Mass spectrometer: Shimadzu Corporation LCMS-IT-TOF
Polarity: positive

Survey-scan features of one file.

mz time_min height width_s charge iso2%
333.147 4.39 2.8e5 8 - -
528.240 4.39 2.7e5 4 2 -
371.098 4.39 1.1e5 4 - -
329.158 4.40 2.0e5 6 - -
304.148 4.42 2.4e5 4 - -
387.172 4.42 4.2e4 10 - -
392.284 4.42 3.3e4 8 - -
247.130 4.44 1.8e5 4 - -
345.122 4.44 8.7e4 17 - -
491.150 4.45 1.2e5 10 - -
249.083 4.47 2.8e5 5 - -
299.157 4.47 1.1e5 7 - -
611.282 4.47 4.6e4 14 - -
254.105 4.49 1.2e5 7 - -
268.129 4.49 7.4e4 7 - -
212.093 4.49 7.2e4 5 - -
368.144 4.50 1.9e5 8 - -
391.280 4.50 1.7e5 35 - -
386.148 4.52 1.9e4 8 - -
283.129 4.54 1.8e5 8 - -
511.250 4.54 4.9e4 7 - -
295.126 4.55 3.1e5 6 - -
260.068 4.55 2.9e4 10 - -
261.145 4.57 3.4e5 5 - -
521.247 4.57 1.3e5 5 - -
362.154 4.57 1.3e5 10 - -
339.149 4.59 1.6e5 11 - -
329.007 4.60 7.1e4 37 - -
316.148 4.62 1.9e5 7 - -
419.204 4.62 9.4e4 4 - -
249.202 4.62 2.3e4 8 - -
384.174 4.64 2.9e5 6 - -
332.166 4.64 2.9e5 7 - -
553.258 4.64 1.7e5 5 - -
407.224 4.64 1.5e5 3 - -
309.143 4.64 9.2e4 6 - -
267.133 4.65 1.3e5 6 - -
393.178 4.65 2.3e4 8 - -
436.225 4.67 2.3e5 3 - -
217.106 4.67 6.1e4 6 - -
292.088 4.67 2.4e4 8 - -
285.144 4.69 1.2e5 6 - -
352.178 4.69 7.6e4 8 - -
242.106 4.69 6.0e4 9 - -
375.141 4.70 2.1e5 3 - -
184.095 4.70 1.7e5 5 - -
183.069 4.70 1.6e5 8 - -
212.089 4.72 3.7e5 8 - -
255.132 4.72 2.6e5 8 - -
165.058 4.72 1.4e5 5 - -
464.157 4.72 1.3e5 3 - -
189.079 4.74 1.0e5 7 - -
366.138 4.74 9.5e4 6 - -
244.118 4.74 5.1e4 5 - -
381.437 4.74 2.9e4 4 - -
315.140 4.75 3.1e5 11 - -
605.222 4.75 2.1e5 5 - -
254.102 4.75 1.4e5 4 - -
251.096 4.75 8.0e4 5 - -
201.118 4.75 6.9e4 8 - -
272.128 4.77 1.2e5 7 - -
355.148 4.79 1.2e5 5 - -
360.186 4.79 6.1e4 6 - -
267.144 4.80 1.6e5 5 - -
327.003 4.80 1.3e5 5 - -
382.794 4.80 7.2e4 4 - -
327.064 4.82 2.8e5 3 - -
382.435 4.82 1.7e5 6 - -
310.092 4.84 5.2e4 8 - -
298.467 4.85 1.4e5 5 - -
298.549 4.87 2.5e5 5 - -
371.142 4.89 1.4e5 5 - -
391.286 4.89 5.2e4 14 - -
149.027 4.90 2.3e4 9 - -
322.171 4.94 2.6e5 3 - -
214.089 4.94 2.1e5 32 - -
275.159 4.94 1.6e5 4 - -
414.176 4.95 1.9e5 4 - -
281.147 4.95 3.8e4 5 - -
279.445 4.95 3.3e4 4 - -
279.512 4.97 3.6e4 16 - -
241.110 4.99 2.9e4 11 - -
500.240 5.00 6.2e4 8 - -
392.284 5.00 2.0e4 7 - -
393.162 5.02 2.0e5 5 1 -
459.198 5.02 5.4e4 7 - -
326.134 5.04 3.4e5 5 - -
330.988 5.04 5.4e4 4 - -
385.124 5.05 2.1e5 7 - -
217.107 5.05 5.1e4 5 - -
357.964 5.05 4.9e4 7 - -
392.121 5.07 8.8e4 7 - -
283.127 5.09 2.9e5 6 - -
334.178 5.09 2.5e5 4 - -
318.164 5.09 2.1e5 5 - -
204.071 5.09 2.0e5 6 - -
314.135 5.09 5.6e4 7 - -
275.159 5.10 2.3e5 7 - -
312.152 5.10 9.4e4 5 - -
200.094 5.10 6.1e4 13 - -
